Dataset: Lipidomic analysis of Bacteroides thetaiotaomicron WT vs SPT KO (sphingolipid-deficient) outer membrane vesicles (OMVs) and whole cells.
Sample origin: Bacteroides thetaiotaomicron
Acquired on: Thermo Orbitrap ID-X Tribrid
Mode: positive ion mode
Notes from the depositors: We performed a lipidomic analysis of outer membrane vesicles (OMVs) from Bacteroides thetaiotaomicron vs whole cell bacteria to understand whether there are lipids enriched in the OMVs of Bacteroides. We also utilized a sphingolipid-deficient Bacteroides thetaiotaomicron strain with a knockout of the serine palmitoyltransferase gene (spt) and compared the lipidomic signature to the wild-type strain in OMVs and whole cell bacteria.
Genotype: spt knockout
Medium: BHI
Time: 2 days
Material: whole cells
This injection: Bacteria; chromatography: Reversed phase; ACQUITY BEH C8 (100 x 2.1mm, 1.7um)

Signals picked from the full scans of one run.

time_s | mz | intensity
38 | 388.254 | 1.0e6
38 | 490.286 | 1.0e6
38 | 592.317 | 9.5e5
38 | 283.175 | 8.7e5
38 | 509.220 | 6.7e5
38 | 242.100 | 6.6e5
38 | 465.194 | 6.2e5
38 | 372.187 | 5.8e5
38 | 421.168 | 5.7e5
38 | 553.247 | 5.2e5
38 | 415.254 | 4.7e5
38 | 377.142 | 4.4e5
38 | 229.155 | 4.2e5
38 | 310.212 | 4.2e5
38 | 296.197 | 3.8e5
38 | 371.228 | 3.6e5
38 | 298.097 | 3.6e5
38 | 333.116 | 3.6e5
38 | 260.222 | 2.7e6
38 | 520.333 | 2.1e6
38 | 228.196 | 1.2e6
38 | 578.338 | 3.9e5
38 | 564.359 | 1.0e6
143 | 246.206 | 4.4e5
144 | 278.233 | 3.7e5
166 | 274.238 | 4.0e5
167 | 306.264 | 4.4e5
175 | 306.264 | 5.1e5
175 | 274.238 | 4.2e5
185 | 320.280 | 8.1e5
185 | 288.253 | 5.0e5
189 | 309.227 | 5.5e5
196 | 486.328 | 7.2e5
197 | 334.295 | 1.1e6
197 | 302.269 | 6.1e5
198 | 530.354 | 1.3e6
198 | 498.328 | 3.7e5
199 | 574.380 | 1.6e6
199 | 542.354 | 4.5e5
200 | 618.406 | 1.6e6
